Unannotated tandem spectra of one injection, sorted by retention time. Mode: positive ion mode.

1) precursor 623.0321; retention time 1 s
540.0032 999 | 623.0323 701 | 477.9851 430 | 558.0148 370 | 393.9618 312 | 475.9885 288 | 455.9819 248 | 413.9691 213 | 331.9413 182 | 415.9652 176 | 351.9490 135 | 289.9285 112 | 541.0057 103 | 457.9774 85

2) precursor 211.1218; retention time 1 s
138.0960 999 | 154.0440 838 | 70.0211 694 | 98.0216 587 | 211.1216 502 | 114.0567 243 | 86.0558 227 | 132.9268 197 | 155.1255 173 | 150.9389 138 | 183.1228 97 | 130.9304 93 | 110.0255 87 | 139.0966 83

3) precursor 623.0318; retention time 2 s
540.0037 999 | 623.0317 903 | 477.9838 410 | 558.0149 329 | 475.9883 248 | 393.9613 246 | 455.9816 203 | 413.9695 172 | 415.9641 145 | 331.9420 129 | 351.9486 102 | 541.0065 95 | 289.9276 87 | 457.9767 73

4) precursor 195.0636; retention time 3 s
138.0346 999 | 195.0632 259 | 150.9390 258 | 110.0348 248 | 132.9257 247 | 123.0092 213 | 83.0194 109 | 154.0446 97 | 139.0372 84 | 72.8938 81 | 142.9230 70 | 70.9143 58 | 109.0028 52 | 98.0213 52

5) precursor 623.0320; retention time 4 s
540.0034 999 | 623.0313 872 | 477.9843 366 | 558.0150 334 | 393.9618 258 | 475.9883 226 | 455.9812 215 | 413.9690 161 | 331.9419 143 | 415.9643 128 | 351.9487 100 | 541.0049 96 | 457.9773 70 | 289.9275 65

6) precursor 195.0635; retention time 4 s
138.0345 999 | 110.0352 306 | 195.0636 239 | 132.9263 237 | 150.9392 191 | 123.0089 161 | 154.0444 98 | 72.8941 79 | 98.0222 69 | 83.0199 61 | 142.9221 61 | 109.0036 55 | 139.0369 46

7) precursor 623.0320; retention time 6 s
540.0035 999 | 623.0317 918 | 477.9842 399 | 558.0150 354 | 393.9623 274 | 475.9894 249 | 455.9818 232 | 413.9688 175 | 331.9418 141 | 415.9644 126 | 351.9486 103 | 541.0059 101 | 289.9270 96 | 457.9774 75

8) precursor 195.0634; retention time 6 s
138.0346 999 | 110.0353 270 | 195.0635 226 | 132.9258 209 | 123.0085 161 | 150.9391 157 | 154.0437 90 | 72.8932 85 | 139.0370 65 | 83.0183 65 | 142.9225 60 | 109.0038 51 | 98.0216 44 | 70.0205 43

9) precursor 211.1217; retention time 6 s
154.0442 999 | 211.1228 834 | 70.0210 763 | 138.0971 634 | 183.1239 477 | 98.0211 415 | 153.0357 204 | 114.0575 186 | 86.0562 152 | 150.9380 131 | 132.9247 127 | 166.0933 123 | 148.9435 98 | 155.1231 97

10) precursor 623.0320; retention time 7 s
540.0032 999 | 623.0317 897 | 477.9843 410 | 558.0143 338 | 393.9620 267 | 475.9893 240 | 455.9822 212 | 413.9702 166 | 331.9411 145 | 415.9649 142 | 541.0062 121 | 351.9490 97 | 289.9273 82 | 457.9783 76

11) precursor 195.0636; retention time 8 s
138.0344 999 | 110.0354 360 | 195.0628 273 | 150.9396 235 | 132.9256 190 | 123.0089 128 | 72.8938 114 | 154.0438 107 | 83.0200 91 | 70.0214 58 | 139.0369 57 | 124.0783 53 | 98.9371 50 | 142.9239 49

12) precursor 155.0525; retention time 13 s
110.0350 999 | 83.0191 514 | 93.0060 510 | 82.0108 314 | 81.0032 150 | 72.8949 93 | 95.0209 69 | 132.9297 45

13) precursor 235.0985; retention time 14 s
110.0353 999 | 235.0987 346 | 162.0747 131 | 217.0866 75 | 82.0114 67 | 83.0188 63 | 207.1006 50 | 111.0380 47 | 70.0212 45 | 93.0053 44 | 166.0345 42 | 154.0444 41

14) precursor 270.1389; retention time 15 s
211.0854 999 | 141.0351 240 | 165.0744 239 | 183.0871 179 | 212.0883 92 | 136.0302 91 | 270.1398 85 | 210.1016 70 | 110.0353 58 | 98.0222 50 | 120.0465 49 | 86.0197 41

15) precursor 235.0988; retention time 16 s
110.0354 999 | 235.0983 429 | 162.0745 171 | 82.0111 104 | 93.0053 81 | 217.0864 80 | 207.1008 78 | 154.0443 62 | 83.0191 59 | 70.0211 48

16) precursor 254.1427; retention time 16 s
195.0885 999 | 167.0904 350 | 125.0376 211 | 98.0220 119 | 196.0913 87 | 254.1430 70 | 194.1044 67 | 98.9372 45

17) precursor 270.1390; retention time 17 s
211.0854 999 | 141.0348 221 | 165.0745 203 | 183.0870 159 | 110.0355 151 | 270.1395 100 | 136.0300 90 | 212.0883 83 | 210.1015 70 | 120.0460 56 | 98.0216 51 | 156.0475 48

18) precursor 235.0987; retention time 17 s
110.0352 999 | 235.0987 380 | 162.0744 137 | 82.0109 79 | 155.0524 74 | 207.1009 72 | 217.0866 72 | 93.0054 67 | 154.0441 54 | 83.0192 52 | 70.0212 48 | 166.0329 47 | 111.0386 45 | 121.0058 45

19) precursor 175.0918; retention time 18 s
70.0206 999 | 94.9705 477 | 103.9770 257 | 98.9371 253 | 124.9771 186 | 85.9631 182 | 72.0373 182 | 115.9695 177 | 116.9515 160 | 130.0645 153 | 116.0357 109 | 117.9662 90 | 100.9652 68 | 84.0397 60

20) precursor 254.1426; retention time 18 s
195.0884 999 | 167.0906 383 | 125.0374 278 | 98.0220 160 | 98.9375 143 | 196.0913 91 | 194.1040 73 | 110.0352 65 | 70.0212 63 | 254.1425 62 | 116.9508 54

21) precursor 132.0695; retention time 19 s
86.0553 999 | 84.0405 203 | 87.0596 155 | 93.0048 64 | 69.0259 53 | 119.0033 52 | 83.0194 51

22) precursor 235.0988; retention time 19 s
110.0352 999 | 235.0985 473 | 162.0741 156 | 217.0860 90 | 82.0110 72 | 207.1006 70 | 93.0055 67 | 83.0189 58 | 70.0210 52 | 155.0518 50 | 154.0445 48 | 166.0336 47 | 111.0381 43 | 121.0055 40

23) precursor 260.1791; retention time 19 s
84.0398 999 | 136.0438 722 | 123.0099 321 | 165.0265 311 | 86.0560 261 | 130.0166 215 | 130.0535 193 | 119.0146 191 | 129.0687 188 | 147.0136 124 | 182.0558 114 | 91.0147 102 | 84.0032 97 | 147.0819 85

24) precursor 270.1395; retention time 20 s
211.0852 999 | 141.0349 252 | 165.0745 223 | 137.0141 210 | 110.0353 188 | 183.0873 171 | 136.0300 131 | 270.1387 87 | 212.0883 80 | 210.1010 73 | 120.0463 54 | 98.0217 47 | 86.0198 46

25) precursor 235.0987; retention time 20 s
110.0352 999 | 235.0986 352 | 162.0743 136 | 82.0113 82 | 217.0866 66 | 93.0056 65 | 83.0192 64 | 207.1008 60 | 154.0440 53 | 70.0211 52

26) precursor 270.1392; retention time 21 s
136.0298 999 | 110.0351 131 | 211.0847 123 | 137.0314 70 | 137.0150 51 | 119.0003 49

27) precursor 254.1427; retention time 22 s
195.0887 999 | 167.0904 393 | 125.0375 250 | 98.0219 121 | 196.0920 87 | 194.1045 80 | 254.1423 70 | 122.0626 40

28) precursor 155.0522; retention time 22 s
155.0523 999 | 70.0211 822 | 82.0238 553 | 127.0532 382 | 84.9988 178 | 99.0537 99 | 78.9798 99 | 98.0223 86 | 110.0241 66 | 153.0373 62 | 83.0287 50 | 71.0246 36 | 114.0074 36 | 80.0083 33

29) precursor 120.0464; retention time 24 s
103.0169 999 | 91.0145 447 | 76.9962 345 | 104.0203 221 | 120.0456 193 | 95.0108 167 | 118.0304 130 | 105.0080 124 | 102.0094 112 | 92.0177 94 | 117.0226 48

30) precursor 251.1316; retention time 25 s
195.0886 999 | 110.0352 686 | 167.0902 335 | 125.0373 247 | 178.1073 223 | 98.0217 114 | 251.1307 94 | 120.0464 79 | 194.1039 59 | 93.0056 53 | 70.0211 50 | 196.0924 49 | 83.0190 46 | 166.0329 44

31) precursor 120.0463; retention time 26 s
103.0170 999 | 91.0149 647 | 76.9960 437 | 104.0202 317 | 95.0104 178 | 102.0093 175 | 105.0088 158 | 120.0468 147 | 118.0293 110 | 92.0172 84 | 78.0010 72 | 93.0224 57 | 64.9936 56 | 117.0207 54

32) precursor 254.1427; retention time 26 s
195.0886 999 | 167.0904 337 | 125.0375 244 | 98.0217 120 | 196.0918 89 | 254.1426 59 | 194.1046 48

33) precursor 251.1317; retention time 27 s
195.0885 999 | 110.0352 804 | 167.0904 321 | 125.0375 250 | 178.1074 248 | 98.0218 115 | 251.1319 113 | 120.0463 93 | 82.0112 57 | 93.0053 57 | 166.0336 55 | 194.1044 52 | 70.0211 51 | 223.1338 50

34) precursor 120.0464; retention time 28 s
103.0169 999 | 91.0146 554 | 76.9961 388 | 95.0107 225 | 104.0200 219 | 105.0077 152 | 102.0094 128 | 120.0454 121 | 118.0305 119 | 92.0191 70 | 93.0309 62 | 77.9994 53 | 64.9936 47

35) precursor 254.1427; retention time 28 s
195.0884 999 | 167.0902 344 | 125.0373 260 | 98.0219 141 | 196.0918 88 | 254.1424 60 | 197.1033 46 | 194.1048 45 | 70.0209 45

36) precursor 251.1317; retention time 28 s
195.0885 999 | 110.0352 860 | 167.0903 325 | 125.0375 260 | 178.1074 253 | 120.0464 161 | 98.0218 113 | 251.1314 111 | 83.0192 76 | 93.0055 75 | 70.0212 65 | 194.1044 56 | 166.0336 54 | 95.0214 53

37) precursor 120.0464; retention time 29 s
103.0165 999 | 91.0146 679 | 76.9964 331 | 104.0197 205 | 105.0082 157 | 95.0107 138 | 102.0090 135 | 118.0306 113 | 92.0192 96 | 120.0464 75

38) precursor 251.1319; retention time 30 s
195.0884 999 | 110.0353 697 | 167.0901 274 | 125.0372 225 | 178.1074 160 | 120.0466 158 | 98.0220 114 | 70.0207 105 | 84.0396 95 | 251.1319 86 | 83.0189 69 | 95.0218 62 | 86.0553 61 | 196.0926 54

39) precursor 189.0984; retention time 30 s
86.0559 999 | 120.0462 153 | 84.0401 151 | 132.0692 121 | 70.0210 94 | 103.0165 91 | 110.0355 63 | 87.0597 55

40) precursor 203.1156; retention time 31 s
86.0559 999 | 84.0397 353 | 132.0682 283 | 120.0464 173 | 110.0330 121 | 70.0199 116 | 98.9365 100 | 130.0317 92 | 145.9483 88 | 160.9756 87 | 125.0359 83 | 112.0429 59 | 167.9550 56 | 154.0420 53

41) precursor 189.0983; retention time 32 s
86.0560 999 | 120.0458 224 | 132.0688 156 | 103.0162 98 | 84.0398 76 | 87.0599 74 | 110.0351 62 | 70.0215 60 | 145.0463 59 | 121.0438 41

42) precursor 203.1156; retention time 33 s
86.0557 999 | 84.0397 271 | 120.0477 182 | 132.0695 170 | 70.0205 155 | 98.9368 138 | 160.9745 105 | 103.0156 90 | 116.9498 83 | 110.0329 79 | 128.0737 77 | 100.9347 74 | 158.0625 59 | 83.0179 58

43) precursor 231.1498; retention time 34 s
86.0559 999 | 70.0209 695 | 84.0401 121 | 69.0256 93 | 110.0347 81 | 74.0166 67 | 72.0372 64 | 87.0590 51 | 129.0689 47

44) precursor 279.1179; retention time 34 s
136.0438 999 | 91.0146 294 | 119.0143 263 | 116.0353 238 | 98.9373 132 | 70.0208 97 | 120.0465 74 | 137.0472 60 | 116.9514 56 | 86.0559 44 | 84.0405 40

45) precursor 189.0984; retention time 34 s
86.0559 999 | 120.0469 417 | 103.0167 353 | 70.0212 197 | 143.0416 151 | 132.0678 117 | 84.0381 98 | 110.0356 98 | 118.0301 97 | 121.0447 74 | 115.0166 71 | 116.0334 67 | 141.0315 56 | 80.0094 55

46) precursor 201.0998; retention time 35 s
98.9374 999 | 116.9510 360 | 86.0558 300 | 134.9645 193 | 84.0391 114 | 110.0344 102 | 152.9792 72 | 70.0213 44 | 114.0070 43 | 128.0751 42 | 93.0056 40

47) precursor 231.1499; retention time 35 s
86.0557 999 | 70.0209 565 | 69.0254 117 | 84.0401 80 | 72.0373 58 | 110.0356 57 | 155.0539 47 | 120.0473 41

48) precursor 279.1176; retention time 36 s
136.0439 999 | 91.0145 294 | 116.0355 279 | 119.0147 274 | 98.9371 231 | 120.0463 94 | 70.0212 86 | 116.9509 75 | 137.0464 61 | 129.0693 60 | 146.0299 57 | 86.0548 53 | 188.0455 52 | 84.0395 44

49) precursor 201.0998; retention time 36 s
98.9375 999 | 118.0307 648 | 116.9511 396 | 146.0293 340 | 143.0422 312 | 115.0194 295 | 86.0558 218 | 144.0502 187 | 130.0318 164 | 117.0223 156 | 142.0334 145 | 132.0478 138 | 134.9655 132 | 170.0327 104

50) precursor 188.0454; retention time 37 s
118.0303 999 | 143.0417 806 | 115.0190 531 | 91.0147 283 | 142.0339 265 | 117.0231 242 | 144.0489 234 | 146.0292 223 | 116.0248 106 | 170.0329 85 | 119.0336 72

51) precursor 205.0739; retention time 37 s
118.0303 999 | 146.0295 679 | 143.0419 478 | 144.0497 356 | 132.0484 260 | 115.0189 227 | 142.0340 225 | 130.0326 182 | 117.0234 169 | 170.0327 157 | 159.0628 116 | 91.0148 95 | 188.0452 71 | 119.0337 66

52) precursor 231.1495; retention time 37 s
86.0558 999 | 70.0209 453 | 69.0255 123 | 84.0404 61 | 116.0351 59 | 72.0371 56 | 87.0593 48

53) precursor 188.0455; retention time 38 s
118.0304 999 | 143.0420 799 | 115.0191 517 | 91.0147 310 | 142.0340 284 | 117.0228 233 | 144.0491 226 | 146.0294 215 | 116.0245 90 | 119.0340 78 | 170.0325 74

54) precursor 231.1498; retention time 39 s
86.0557 999 | 70.0212 543 | 72.0367 133 | 116.0362 106 | 69.0252 76 | 110.0349 62 | 84.0402 53 | 84.0040 53 | 87.0595 42

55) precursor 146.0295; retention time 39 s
91.0148 999 | 117.0224 889 | 118.0302 524 | 144.0497 355 | 143.0417 352 | 115.0190 210 | 116.0217 134 | 112.9929 131 | 90.0059 99 | 119.0331 89 | 92.0193 82 | 142.0354 76 | 88.9993 74 | 103.0179 54

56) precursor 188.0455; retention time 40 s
118.0303 999 | 143.0422 774 | 115.0189 504 | 91.0148 308 | 142.0342 298 | 117.0229 269 | 144.0488 234 | 146.0298 219 | 116.0248 102 | 119.0338 88 | 170.0327 84

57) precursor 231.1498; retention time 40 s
86.0559 999 | 70.0211 588 | 116.0363 190 | 72.0367 154 | 84.0035 120 | 69.0259 116 | 84.0398 78 | 155.0497 52 | 142.0737 48 | 129.0686 48 | 113.0727 46

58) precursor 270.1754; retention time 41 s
211.1212 999 | 183.1233 806 | 98.0216 310 | 141.0711 158 | 166.0951 153 | 270.1748 131 | 138.0958 127 | 113.0712 83 | 212.1249 82 | 184.1271 68 | 86.0556 52 | 110.0245 51 | 253.1465 50 | 84.0397 47

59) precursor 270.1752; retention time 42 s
211.1214 999 | 183.1237 839 | 98.0217 308 | 166.0952 181 | 270.1755 143 | 141.0713 142 | 138.0957 125 | 113.0720 90 | 212.1262 80 | 86.0558 68 | 184.1269 66 | 253.1475 53

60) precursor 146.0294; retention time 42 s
91.0147 999 | 117.0223 671 | 118.0295 514 | 143.0418 381 | 115.0189 274 | 144.0484 271 | 88.9990 110 | 116.0235 92 | 112.9940 62 | 92.0178 50 | 142.0331 48 | 64.9934 44 | 90.0057 43

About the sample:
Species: Paenibacillus
Instrument: impact HD
Preparation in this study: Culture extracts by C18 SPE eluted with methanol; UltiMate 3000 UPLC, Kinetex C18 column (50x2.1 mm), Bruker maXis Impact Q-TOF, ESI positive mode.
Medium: BHI
Time: 96 h
Material: bacterial culture extract
Study: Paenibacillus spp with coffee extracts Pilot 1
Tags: Paenibacillus, Coffee
